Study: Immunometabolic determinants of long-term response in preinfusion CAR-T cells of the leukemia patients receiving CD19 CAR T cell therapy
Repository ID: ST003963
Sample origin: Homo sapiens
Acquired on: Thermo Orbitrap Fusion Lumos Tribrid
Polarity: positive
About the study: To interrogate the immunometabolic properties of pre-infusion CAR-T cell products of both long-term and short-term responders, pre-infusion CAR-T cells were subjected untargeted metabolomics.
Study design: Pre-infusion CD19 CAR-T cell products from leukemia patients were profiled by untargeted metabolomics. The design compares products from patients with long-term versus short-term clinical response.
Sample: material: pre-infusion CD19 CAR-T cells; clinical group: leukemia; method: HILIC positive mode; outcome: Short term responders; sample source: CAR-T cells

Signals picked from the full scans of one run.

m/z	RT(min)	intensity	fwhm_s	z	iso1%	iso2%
725.5563	4.73	2.6e5	5	1	45	-
152.0473	4.73	2.2e5	31	-	-	-
210.1004	4.73	9.7e4	24	-	-	-
675.5434	4.74	6.9e5	3	1	52	11
131.1178	4.74	5.5e5	20	-	-	-
178.2831	4.75	1.8e5	3	-	-	-
175.0012	4.76	1.3e5	30	-	-	-
87.0916	4.76	3.5e5	17	-	-	-
75.0997	4.77	4.5e5	9	-	-	-
269.1396	4.77	1.6e5	6	-	-	-
179.0353	4.77	1.3e5	20	-	-	-
367.0940	4.79	1.5e5	38	-	-	-
502.2926	4.79	1.0e5	6	1	45	-
142.1339	4.80	5.5e5	5	-	-	-
544.3396	4.81	9.2e4	4	-	-	-
117.1134	4.83	8.7e4	25	-	-	-
83.0603	4.83	6.2e5	4	-	-	-
115.1229	4.83	3.2e5	11	-	-	-
88.1120	4.83	1.9e5	4	-	-	-
196.1808	4.83	1.6e5	13	-	-	-
87.0916	4.84	3.5e5	4	-	-	-
626.5225	4.84	3.1e5	8	-	-	-
75.0997	4.85	6.4e5	2	-	-	-
146.1540	4.85	3.5e5	24	1	14	-
522.3555	4.86	4.0e5	4	1	29	-
360.7069	4.86	8.7e4	4	-	-	-
115.1229	4.87	4.3e5	3	-	-	-
466.3292	4.87	1.2e5	3	-	-	-
510.3554	4.87	1.2e5	3	-	-	-
520.3394	4.88	2.2e5	3	1	35	-
178.1227	4.88	1.9e5	27	-	-	-
75.0997	4.89	5.2e5	3	-	-	-
178.2838	4.89	1.8e5	2	-	-	-
518.3217	4.89	9.7e4	3	1	52	-
74.0988	4.90	1.6e5	8	-	-	-
83.0603	4.91	5.7e5	3	-	-	-
131.1178	4.91	5.6e5	8	-	-	-
111.0916	4.91	5.3e5	8	-	-	-
653.5500	4.91	1.7e5	8	-	-	-
136.0949	4.91	1.6e5	4	-	-	-
651.5346	4.91	1.1e5	10	1	59	-
438.2981	4.91	9.2e4	4	-	-	-
625.5192	4.91	6.0e5	8	-	-	-
101.1073	4.91	3.2e5	4	-	-	-
178.2855	4.91	2.3e5	3	-	-	-
157.1335	4.91	1.5e5	20	-	-	-
482.3606	4.91	1.1e5	3	-	-	-
341.3051	4.91	9.8e4	10	-	-	-
115.0865	4.92	5.2e5	13	-	-	-
182.1652	4.92	2.1e5	7	-	-	-
599.5033	4.93	1.6e5	4	1	54	-
401.2072	4.93	1.0e5	3	-	-	-
603.5348	4.94	3.0e5	4	1	38	-
790.5583	4.94	2.1e5	8	1	59	17
245.2225	4.94	1.9e5	4	-	-	-
788.5430	4.94	1.7e5	5	1	44	-
395.1956	4.94	1.5e5	17	-	-	-
601.5189	4.94	1.3e5	5	-	-	-
602.5224	4.94	9.5e4	4	-	-	-
83.0603	4.95	5.8e5	3	-	-	-
605.5498	4.95	1.3e5	6	1	42	-
652.4179	4.95	1.2e5	5	-	-	-
762.5273	4.95	8.9e4	6	-	-	-
482.3242	4.96	2.0e5	5	1	26	-
102.0913	4.96	1.1e5	12	-	-	-
111.0916	4.97	5.9e5	4	1	9	-
210.1601	4.97	2.3e5	10	-	-	-
694.4652	4.98	1.2e5	4	1	40	-
236.1759	4.98	1.3e5	9	-	-	-
101.1073	4.99	4.1e5	14	-	-	-
146.1652	4.99	1.0e5	28	-	-	-
392.2464	5.00	3.0e5	37	1	25	-
201.9758	5.00	1.7e5	11	-	-	-
454.2931	5.00	1.4e5	4	1	34	-
129.1022	5.02	5.1e5	13	-	-	-
666.4340	5.03	5.5e5	4	1	36	-
178.2849	5.03	2.0e5	3	-	-	-
176.1394	5.03	9.0e4	26	-	-	-
115.0865	5.04	5.1e5	4	-	-	-
196.1445	5.04	2.1e5	9	-	-	-
177.1387	5.04	1.3e5	23	-	-	-
169.1335	5.04	9.4e4	24	-	-	-
131.1178	5.05	6.4e5	3	-	-	-
125.1073	5.05	5.0e5	8	-	-	-
262.1914	5.05	1.6e5	13	-	-	-
99.0916	5.06	2.5e5	5	-	-	-
92.0368	5.06	1.7e5	74	-	-	-
267.2067	5.06	1.5e5	15	-	-	-
182.0319	5.06	1.0e5	16	-	-	-
211.1441	5.06	9.5e4	17	-	-	-
154.1339	5.06	8.5e4	12	-	-	-
128.1182	5.07	6.8e5	4	-	-	-
100.1120	5.07	2.1e5	9	-	-	-
175.9852	5.07	1.6e5	18	-	-	-
386.1243	5.07	1.5e5	10	-	-	-
113.0457	5.07	1.3e5	16	-	-	-
310.1681	5.07	1.2e5	19	-	-	-
204.0196	5.07	9.2e4	11	-	-	-
159.0764	5.07	9.0e4	12	-	-	-
144.1132	5.08	6.8e5	5	-	-	-
